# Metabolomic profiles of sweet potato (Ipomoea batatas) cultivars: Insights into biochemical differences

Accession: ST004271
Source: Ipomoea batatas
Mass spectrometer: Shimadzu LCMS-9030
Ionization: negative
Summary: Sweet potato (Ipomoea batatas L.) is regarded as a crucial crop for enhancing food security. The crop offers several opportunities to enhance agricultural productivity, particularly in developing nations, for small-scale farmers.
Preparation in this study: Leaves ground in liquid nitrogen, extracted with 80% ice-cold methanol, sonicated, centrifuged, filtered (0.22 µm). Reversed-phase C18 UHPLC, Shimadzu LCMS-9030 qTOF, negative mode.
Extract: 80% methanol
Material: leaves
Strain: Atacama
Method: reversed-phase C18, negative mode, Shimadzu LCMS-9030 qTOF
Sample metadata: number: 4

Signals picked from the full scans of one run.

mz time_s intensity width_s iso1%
987.1933 235 1.2e3 4 -
565.1940 235 1.2e3 6 -
823.1644 235 1.1e3 4 -
754.1118 235 1.1e3 3 -
966.2803 235 3.4e3 4 -
465.1448 235 2.7e3 5 -
734.1007 235 2.4e3 5 65
509.0882 235 2.4e3 8 -
855.1927 235 2.4e3 9 -
519.1947 235 1.8e3 6 -
509.2180 235 1.4e3 2 -
847.1994 235 1.3e3 4 -
760.1162 235 3.8e3 5 73
433.0817 235 2.1e3 3 -
957.2672 235 1.9e3 2 -
514.6158 235 1.9e3 4 -
779.1855 235 1.9e3 3 40
463.2550 236 2.8e3 3 37
339.1090 236 2.8e3 6 -
357.1559 236 2.6e3 4 -
553.1609 236 2.6e3 5 -
529.1000 236 2.6e3 9 54
377.1823 236 1.9e3 3 -
864.1769 236 1.8e3 4 -
721.1441 236 1.8e3 8 -
433.0963 236 1.7e3 2 -
710.1809 236 1.5e3 14 -
629.1143 236 1.2e3 3 -
469.1345 236 1.1e3 6 -
371.1720 236 1.1e3 5 -
515.4591 236 1.1e3 3 -
467.1006 236 1.1e3 2 -
369.1120 236 1.4e3 3 -
915.1672 236 1.1e3 2 -
690.1478 236 1.1e3 3 -
992.1631 236 1.1e3 4 -
781.2021 236 2.3e3 5 -
883.1831 236 1.8e3 3 -
515.8053 236 1.6e3 2 -
727.2232 236 1.5e3 6 -
509.2237 236 1.4e3 6 -
469.0334 236 1.4e3 3 -
975.2062 236 1.1e3 2 -
476.0354 236 1.6e3 7 -
513.1631 236 1.5e3 6 -
473.2036 236 1.4e3 11 -
999.2248 236 1.1e3 2 -
429.1439 236 1.1e3 7 -
511.1845 236 1.0e3 1 -
450.1522 236 2.9e3 6 -
767.1849 236 2.0e3 7 -
783.1811 236 1.4e3 2 -
605.2262 236 1.1e3 4 -
726.2135 237 2.2e3 4 -
449.1030 237 1.9e3 6 -
588.2493 237 1.8e3 4 -
543.1292 237 1.7e3 5 -
337.1507 237 1.5e3 4 -
887.2386 237 1.4e3 2 -
859.1051 237 1.0e3 4 -
650.1613 237 4.4e3 8 32
353.0079 237 4.0e3 2 -
696.1652 237 3.9e3 7 44
371.1359 237 1.7e3 4 -
498.1414 237 1.5e3 4 -
597.1874 237 1.3e3 5 -
573.0736 237 1.2e3 5 -
512.9625 237 1.2e3 20 -
515.0211 237 1.2e3 2 -
487.1255 237 3.6e3 6 34
722.1810 237 1.8e3 4 -
512.0914 237 1.2e3 5 -
967.2908 237 3.4e3 6 49
709.1748 237 3.1e3 17 -
515.6635 237 1.6e3 2 -
657.1489 237 1.2e3 4 -
725.2100 238 4.4e3 5 -
542.1317 238 3.3e3 5 -
475.2196 238 3.0e3 7 28
539.1008 238 2.3e3 5 -
561.1988 238 1.8e3 4 45
951.2064 238 1.6e3 4 -
468.0373 238 1.5e3 4 52
849.1414 238 1.3e3 10 -
515.7517 238 1.2e3 3 -
265.0752 238 3.4e3 4 -
829.2191 238 1.4e3 9 -
635.1612 238 1.3e3 3 -
193.9484 238 1.3e3 5 -
229.0274 238 1.3e3 5 -
856.1975 238 1.2e3 7 -
631.2645 238 1.1e3 4 -
825.2208 238 1.0e3 1 -
132.9966 238 2.9e3 2 -
440.0208 238 2.4e3 5 35
193.5014 238 1.5e3 4 -
395.0959 238 1.2e3 5 -
856.1801 238 1.1e3 2 -
515.7227 238 1.1e3 2 -
851.1614 238 1.0e3 7 -
